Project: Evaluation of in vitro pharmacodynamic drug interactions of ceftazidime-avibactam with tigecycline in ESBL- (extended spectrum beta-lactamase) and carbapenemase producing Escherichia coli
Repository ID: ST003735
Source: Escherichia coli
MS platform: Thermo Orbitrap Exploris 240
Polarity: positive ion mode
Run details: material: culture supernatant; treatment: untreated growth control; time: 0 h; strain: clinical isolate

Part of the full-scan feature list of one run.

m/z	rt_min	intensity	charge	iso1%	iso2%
230.1861	5.05	6.2e5	-	-	-
633.3595	5.06	3.7e6	-	-	-
624.3817	5.06	3.0e6	1	31	-
263.1348	5.06	2.8e6	-	-	-
254.1540	5.06	2.7e6	-	-	-
582.2948	5.06	1.0e6	1	40	-
63.5407	5.06	9.4e5	-	-	-
725.3388	5.06	9.4e5	1	53	-
414.2344	5.06	9.1e5	-	-	-
254.2159	5.06	7.7e5	-	-	-
254.1045	5.06	7.5e5	-	-	-
90.0548	5.08	5.1e6	-	-	-
72.0806	5.08	3.2e6	-	-	-
132.1232	5.08	1.8e6	-	-	-
281.0985	5.08	1.4e6	-	-	-
84.0806	5.08	8.7e5	-	-	-
673.3908	5.08	8.6e5	-	-	-
254.1067	5.08	7.4e5	-	-	-
664.4128	5.08	6.5e5	-	-	-
88.1119	5.11	6.1e5	-	-	-
69.0697	5.12	1.4e6	-	-	-
330.2019	5.12	8.7e5	-	-	-
371.2396	5.14	2.6e6	1	26	-
390.1690	5.14	1.9e6	1	26	-
397.2554	5.14	1.2e6	-	-	-
154.0861	5.14	1.2e6	-	-	-
322.1757	5.14	9.1e5	-	-	-
458.2281	5.14	8.9e5	-	-	-
254.2171	5.14	5.9e5	-	-	-
302.2070	5.15	1.7e6	1	23	-
74.0599	5.17	1.7e6	-	-	-
428.2499	5.17	1.3e6	-	-	-
257.1858	5.17	8.9e5	-	-	-
69.0697	5.18	1.4e6	-	-	-
117.1021	5.18	8.8e5	-	-	-
276.1591	5.18	7.1e5	-	-	-
299.2326	5.20	1.5e6	-	-	-
708.4277	5.20	7.7e5	-	-	-
333.2165	5.20	6.4e5	-	-	-
90.0548	5.22	5.6e6	-	-	-
240.1453	5.22	2.7e6	1	13	-
265.1116	5.22	1.9e6	1	14	-
259.1439	5.22	1.8e6	-	-	-
440.2498	5.22	1.3e6	-	-	-
646.3914	5.22	1.1e6	1	36	-
181.0970	5.22	9.6e5	-	-	-
579.2985	5.22	8.7e5	1	23	-
497.2714	5.22	6.1e5	-	-	-
595.3263	5.23	6.1e6	1	34	5
72.0806	5.23	5.1e6	-	-	-
686.4224	5.23	2.6e6	1	32	-
635.3753	5.23	1.6e6	1	41	-
277.1676	5.23	1.1e6	1	22	-
625.3369	5.23	1.0e6	1	35	-
398.1681	5.25	7.6e5	-	-	-
593.3649	5.26	3.6e6	1	33	-
358.1194	5.26	3.3e6	1	15	11
342.1455	5.26	2.0e6	1	18	-
120.0653	5.26	2.0e6	-	-	-
548.3105	5.26	1.6e6	1	30	-
649.3909	5.26	1.3e6	1	33	-
664.4013	5.26	7.3e5	1	51	-
639.3195	5.26	7.2e5	1	31	-
481.2652	5.28	4.0e6	1	22	-
217.1368	5.28	2.7e6	1	12	-
525.3025	5.28	2.2e6	1	25	-
449.2156	5.28	2.1e6	1	22	-
144.1017	5.28	2.0e6	-	-	-
245.1317	5.28	1.8e6	1	18	-
534.2950	5.28	1.5e6	1	28	-
547.3265	5.28	1.5e6	-	-	-
256.0966	5.28	1.1e6	1	16	-
637.3581	5.28	1.0e6	1	32	-
366.2021	5.28	9.8e5	-	-	-
277.0849	5.28	9.5e5	-	-	-
545.3108	5.28	5.7e5	-	-	-
69.0697	5.29	3.0e6	-	-	-
84.0806	5.29	1.6e6	-	-	-
433.2419	5.29	8.2e5	-	-	-
106.0497	5.29	7.8e5	-	-	-
255.1701	5.29	6.0e5	-	-	-
70.0650	5.31	4.4e6	-	-	-
513.2814	5.32	5.9e5	-	-	-
382.2446	5.34	4.2e6	1	18	-
429.2704	5.34	2.4e6	-	-	-
227.1389	5.34	1.5e6	-	-	-
588.3593	5.34	8.3e5	1	26	-
625.3910	5.34	8.1e5	1	50	-
396.2102	5.34	6.6e5	-	-	-
218.1515	5.35	1.3e6	-	-	-
293.1128	5.35	1.1e6	-	-	-
213.1232	5.37	2.8e6	1	15	23
115.0864	5.37	2.7e6	-	-	-
424.2076	5.37	1.8e6	1	22	-
171.1490	5.37	1.0e6	-	-	-
610.3073	5.37	8.5e5	-	-	-
412.1841	5.37	8.3e5	-	-	-
356.2177	5.37	7.4e5	-	-	-
638.4227	5.40	2.4e6	1	31	-
691.4224	5.40	1.3e6	1	37	-
601.3911	5.40	1.2e6	1	34	-
570.3235	5.40	5.8e5	-	-	-
211.1440	5.42	5.1e6	1	14	-
618.3235	5.42	7.6e5	-	-	-
546.3490	5.43	3.8e6	1	32	8
182.0922	5.43	2.0e6	-	-	-
132.1227	5.43	1.4e6	-	-	-
257.1605	5.43	1.1e6	-	-	-
350.1473	5.43	9.8e5	-	-	-
169.1334	5.43	7.7e5	-	-	-
138.1155	5.43	6.2e5	-	-	-
114.0912	5.43	5.7e5	-	-	-
657.3783	5.45	7.5e6	1	26	-
479.2971	5.45	6.8e6	1	27	4
673.3522	5.45	3.3e6	1	33	14
178.0861	5.45	2.9e6	1	11	-
629.3857	5.45	2.2e6	1	33	-
634.3433	5.45	1.3e6	1	40	-
300.1915	5.45	1.3e6	-	-	-
577.3368	5.45	1.2e6	1	31	-
229.1674	5.45	1.2e6	-	-	-
228.1629	5.45	9.9e5	-	-	-
228.4171	5.45	9.7e5	-	-	-
603.3700	5.45	7.7e5	-	-	-
304.1652	5.45	6.6e5	-	-	-
642.4171	5.45	6.0e5	-	-	-
587.3755	5.45	5.7e5	-	-	-
689.3506	5.45	5.7e5	-	-	-
69.0697	5.46	6.7e6	-	-	-
92.1101	5.46	4.3e6	-	-	-
209.1031	5.46	3.3e6	1	15	-
453.2104	5.46	2.9e6	1	21	-
566.3210	5.46	2.1e6	1	26	-
133.0987	5.46	1.8e6	-	-	-
421.1602	5.46	1.4e6	1	25	-
319.1992	5.46	1.3e6	-	-	-
667.3683	5.46	1.3e6	1	34	-
297.1554	5.46	8.1e5	-	-	-
457.2635	5.46	7.2e5	-	-	-
433.2765	5.46	6.8e5	-	-	-
430.2739	5.46	6.3e5	-	-	-
215.1320	5.46	6.2e5	-	-	-
537.3388	5.46	5.9e5	-	-	-
164.0704	5.48	4.4e6	-	-	-
116.0817	5.48	2.9e6	-	-	-
384.1584	5.48	1.7e6	-	-	-
437.2366	5.48	1.6e6	1	20	-
695.3961	5.48	5.9e5	-	-	-
677.4066	5.49	1.6e6	1	39	-
612.3589	5.49	1.4e6	1	45	-
120.0806	5.51	5.1e6	-	-	-
233.1606	5.52	4.8e6	1	10	-
156.0420	5.52	1.3e6	-	-	-
226.1478	5.54	9.9e5	-	-	-
209.1283	5.56	5.5e6	1	15	-
227.1519	5.56	1.5e6	-	-	-
343.2336	5.56	1.3e6	-	-	-
640.4018	5.56	1.1e6	1	34	-
585.3596	5.56	8.0e5	1	33	-
120.0806	5.57	5.1e6	-	-	-
90.0548	5.57	3.9e6	-	-	-
394.1968	5.57	2.0e6	1	22	-
212.1392	5.57	1.8e6	1	17	-
511.2504	5.57	1.5e6	1	26	-
490.1849	5.57	1.2e6	1	21	-
221.0918	5.57	8.5e5	-	-	-
603.3490	5.57	6.9e5	-	-	-
74.0599	5.57	6.8e5	-	-	-
505.2763	5.57	6.2e5	-	-	-
373.1602	5.59	2.0e6	-	-	-
159.0762	5.59	1.1e6	-	-	-
322.1759	5.59	1.0e6	1	14	-
588.3020	5.59	9.9e5	1	33	-
274.1872	5.59	6.8e5	-	-	-
467.2608	5.59	6.4e5	1	23	-
444.2125	5.60	5.8e6	1	27	4
575.3212	5.60	1.8e6	1	23	-
669.3595	5.60	8.5e5	-	-	-
72.0806	5.62	2.8e6	-	-	-
120.0653	5.62	2.1e6	-	-	-
182.0810	5.63	1.3e6	-	-	-
296.1622	5.63	8.5e5	-	-	-
596.3393	5.65	2.1e6	1	32	-
589.3221	5.65	1.2e6	-	-	-
521.2599	5.65	8.8e5	1	25	-
644.3311	5.65	8.8e5	-	-	-
237.0867	5.65	6.2e5	-	-	-
408.2126	5.66	9.9e5	-	-	-
344.1925	5.66	9.7e5	-	-	-
295.1562	5.66	7.8e5	-	-	-
132.1058	5.66	5.7e5	-	-	-
378.2020	5.68	3.1e6	-	-	-
358.1606	5.69	1.1e6	1	24	-
118.0838	5.71	2.0e6	-	-	-
227.1024	5.73	4.5e6	1	15	-
452.2500	5.73	4.0e6	1	21	-
488.3185	5.73	2.0e6	1	25	-
255.1583	5.73	9.5e5	-	-	-
216.1358	5.76	2.2e6	-	-	-
377.1850	5.77	5.9e5	-	-	-
215.1284	5.79	2.1e6	-	-	-
118.0888	5.79	2.0e6	-	-	-
454.2655	5.79	8.8e5	1	29	-
379.2053	5.79	7.9e5	-	-	-
314.2184	5.80	4.1e6	1	17	-
329.1492	5.80	1.6e6	1	26	-
215.0543	5.80	6.6e5	-	-	-
146.0599	5.80	6.0e5	-	-	-
237.1233	5.82	6.4e6	1	14	-
546.3491	5.82	4.0e6	1	38	-
431.2973	5.82	2.5e6	1	22	-
72.0806	5.82	2.3e6	-	-	-
577.2971	5.82	1.5e6	1	53	-
70.0637	5.83	4.3e6	1	11	-
215.1476	5.83	4.3e6	-	-	-
215.0968	5.83	2.3e6	1	14	-
215.1241	5.83	8.9e5	-	-	-
74.0599	5.85	8.9e5	-	-	-
543.2656	5.85	7.4e5	-	-	-
216.1359	5.86	7.6e6	1	12	-
169.1334	5.86	1.8e6	-	-	-
356.1580	5.86	1.6e6	1	18	-
329.1340	5.86	1.5e6	1	17	-
592.3330	5.86	1.1e6	-	-	-
228.4163	5.86	9.3e5	-	-	-
340.1839	5.86	8.9e5	-	-	-
253.0945	5.86	6.9e5	-	-	-
588.3594	5.88	2.2e6	1	38	-
603.3708	5.88	8.0e5	-	-	-
403.2547	5.88	6.7e5	-	-	-
374.2282	5.89	5.5e6	1	17	-
141.0657	5.89	2.5e6	-	-	-
441.2340	5.89	2.4e6	-	-	-
429.2703	5.89	2.2e6	-	-	-
502.3231	5.89	1.9e6	1	19	-
348.2027	5.89	1.7e6	-	-	-
611.3756	5.89	1.4e6	-	-	-
447.2235	5.89	1.3e6	-	-	-
500.2233	5.89	1.2e6	1	23	-
133.0316	5.91	6.5e6	-	-	-
500.3074	5.93	2.8e6	1	35	-
182.0811	5.93	2.0e6	-	-	-
288.1914	5.93	1.6e6	-	-	-
76.0755	5.93	1.4e6	-	-	-
136.0755	5.93	1.1e6	-	-	-
352.1865	5.93	9.6e5	-	-	-
273.1555	5.93	8.9e5	-	-	-
106.0497	5.93	8.6e5	-	-	-
488.3074	5.94	3.4e6	1	25	-
495.2808	5.94	3.4e6	1	26	-
302.1497	5.94	1.8e6	1	19	-
144.1018	5.94	1.1e6	-	-	-
559.3442	5.94	1.0e6	-	-	-
129.1021	5.94	9.3e5	-	-	-
617.3857	5.94	8.9e5	1	31	-
435.2000	5.94	6.9e5	-	-	-
561.2906	5.94	6.9e5	-	-	-
213.1598	5.94	6.7e5	-	-	-
427.2547	5.94	6.6e5	-	-	-
312.1317	5.94	6.2e5	-	-	-
352.1323	5.94	5.7e5	-	-	-
565.3089	5.96	4.5e6	1	44	12
274.1759	5.96	3.1e6	-	-	-
397.2443	5.96	2.8e6	1	22	-
630.3157	5.96	1.2e6	1	34	-
497.2601	5.96	8.1e5	1	26	-
217.0969	5.96	6.9e5	-	-	-
370.1734	5.96	6.8e5	-	-	-
131.1177	5.97	1.7e6	-	-	-
61.0105	5.97	9.4e5	-	-	-
156.0719	5.99	4.1e6	-	-	-
344.1450	5.99	9.3e5	-	-	-
247.0999	5.99	8.3e5	-	-	-
395.1688	5.99	6.1e5	-	-	-
357.2129	6.00	5.0e6	1	18	-
578.3211	6.00	3.1e6	1	29	-
543.3129	6.00	1.5e6	1	30	-
472.2844	6.00	1.4e6	1	18	-
681.3839	6.00	1.0e6	1	39	-
603.3163	6.00	8.4e5	-	-	-
706.3794	6.00	6.2e5	-	-	-
601.2640	6.00	5.7e5	-	-	-
201.1232	6.02	6.2e6	1	13	-
90.0548	6.02	3.1e6	-	-	-
248.1104	6.02	1.7e6	-	-	-
61.0105	6.02	1.5e6	-	-	-
358.1606	6.02	1.5e6	-	-	-
248.1075	6.02	1.2e6	-	-	-
643.3474	6.02	9.7e5	1	24	-
355.1609	6.02	9.2e5	-	-	-
61.7781	6.02	6.5e5	-	-	-
699.3404	6.03	6.5e6	1	31	6
173.1283	6.03	5.0e6	1	11	-
721.3223	6.03	2.3e6	1	57	-
471.2920	6.03	2.1e6	1	27	-
376.1534	6.03	1.0e6	1	17	-
351.1717	6.03	8.0e5	-	-	-
566.3005	6.03	6.5e5	-	-	-
372.1560	6.05	5.6e6	1	20	6
511.2868	6.05	3.3e6	1	27	-
737.2964	6.05	9.3e5	1	46	-
606.3159	6.05	7.7e5	-	-	-
552.2514	6.07	6.1e6	1	26	8
471.2809	6.07	5.6e6	-	-	-
655.3143	6.07	2.8e6	1	34	-
677.2960	6.07	1.6e6	1	31	-
152.0624	6.07	9.9e5	-	-	-
628.3001	6.07	9.1e5	1	34	-
665.3531	6.07	5.7e5	-	-	-
520.2792	6.08	5.2e6	1	26	-
344.1037	6.08	4.1e6	1	10	9
328.1299	6.08	2.4e6	-	-	-
532.2794	6.08	2.4e6	1	23	8
575.3214	6.08	1.8e6	1	30	-
138.0548	6.08	1.3e6	-	-	-
531.2953	6.08	1.2e6	1	23	-
151.0552	6.08	9.9e5	-	-	-
157.0969	6.08	9.2e5	-	-	-
424.2184	6.08	7.4e5	-	-	-
153.0572	6.08	6.8e5	-	-	-
611.2881	6.08	6.7e5	-	-	-
445.2653	6.08	6.6e5	-	-	-
228.4185	6.08	6.6e5	-	-	-
378.2020	6.10	4.0e6	1	21	-
150.0614	6.10	2.3e6	-	-	-
150.0538	6.10	1.9e6	-	-	-
286.1636	6.10	1.5e6	-	-	-
657.3243	6.10	1.3e6	1	33	-
667.3769	6.10	1.1e6	1	39	-
613.2979	6.10	9.4e5	-	-	-
150.0838	6.10	7.5e5	-	-	-
284.1715	6.10	6.8e5	-	-	-
673.2985	6.10	5.7e5	-	-	-
591.3163	6.11	6.1e6	1	28	-
330.2020	6.11	4.2e6	1	19	-
102.0548	6.11	3.2e6	-	-	-
400.1864	6.11	1.8e6	-	-	-
316.1976	6.11	1.2e6	-	-	-
505.2763	6.11	1.1e6	1	36	-
519.2552	6.11	1.0e6	1	21	-
74.0599	6.11	9.7e5	-	-	-
615.3704	6.11	7.4e5	-	-	-
508.2795	6.11	6.1e5	-	-	-
211.1440	6.13	2.7e6	1	16	-
61.0105	6.13	2.6e6	-	-	-
151.0575	6.13	2.5e6	-	-	-
287.1732	6.13	2.3e6	-	-	-
138.0484	6.13	1.6e6	-	-	-
251.1136	6.13	1.4e6	-	-	-
663.3701	6.13	9.7e5	1	37	-
87.0261	6.13	9.1e5	-	-	-
308.1577	6.14	5.3e6	1	15	-
470.2968	6.14	3.1e6	1	24	-
70.0638	6.14	2.8e6	-	-	-
491.2499	6.14	2.6e6	1	26	-
593.3258	6.14	2.4e6	1	26	-
183.1490	6.14	1.9e6	-	-	-
645.3808	6.14	1.7e6	1	27	-
245.1494	6.14	1.1e6	-	-	-
109.0632	6.14	9.0e5	-	-	-
511.2189	6.14	6.1e5	-	-	-
203.1314	6.14	6.1e5	-	-	-
609.3001	6.14	6.1e5	-	-	-
628.3657	6.14	5.7e5	-	-	-
352.1864	6.16	1.7e6	-	-	-
511.3235	6.16	1.1e6	1	29	-
556.3334	6.16	1.0e6	1	34	-
527.1928	6.16	8.4e5	-	-	-
465.2315	6.16	8.1e5	1	30	-
483.2921	6.16	6.4e5	-	-	-
601.3545	6.16	6.4e5	-	-	-
150.0339	6.16	6.4e5	-	-	-
313.1213	6.17	9.4e5	-	-	-
176.0738	6.17	6.7e5	-	-	-
302.2071	6.17	5.9e5	-	-	-
527.2817	6.19	1.5e6	1	32	-
308.1238	6.19	6.4e5	-	-	-
481.2054	6.19	6.2e5	-	-	-
443.2497	6.21	4.3e6	1	22	-
419.1445	6.21	2.9e6	1	22	-
400.2187	6.21	2.4e6	-	-	-
457.2653	6.21	2.3e6	1	23	-
185.1283	6.21	1.2e6	-	-	-
60.0555	6.22	1.7e6	-	-	-
296.1794	6.22	1.6e6	-	-	-
203.1326	6.22	7.8e5	-	-	-
457.2765	6.22	7.6e5	-	-	-
157.1334	6.24	3.1e6	1	9	-
200.1028	6.24	2.1e6	-	-	-
369.2493	6.24	9.4e5	-	-	-
203.1439	6.24	8.2e5	-	-	-
412.1837	6.24	7.2e5	-	-	-
413.2026	6.24	6.8e5	-	-	-
348.2027	6.25	6.8e6	1	22	-
585.3597	6.25	2.7e6	-	-	-
588.3594	6.25	1.2e6	1	32	-
733.4329	6.25	1.1e6	1	33	-
599.3752	6.25	1.0e6	-	-	-
683.3712	6.25	9.4e5	-	-	-
396.2103	6.25	7.0e5	-	-	-
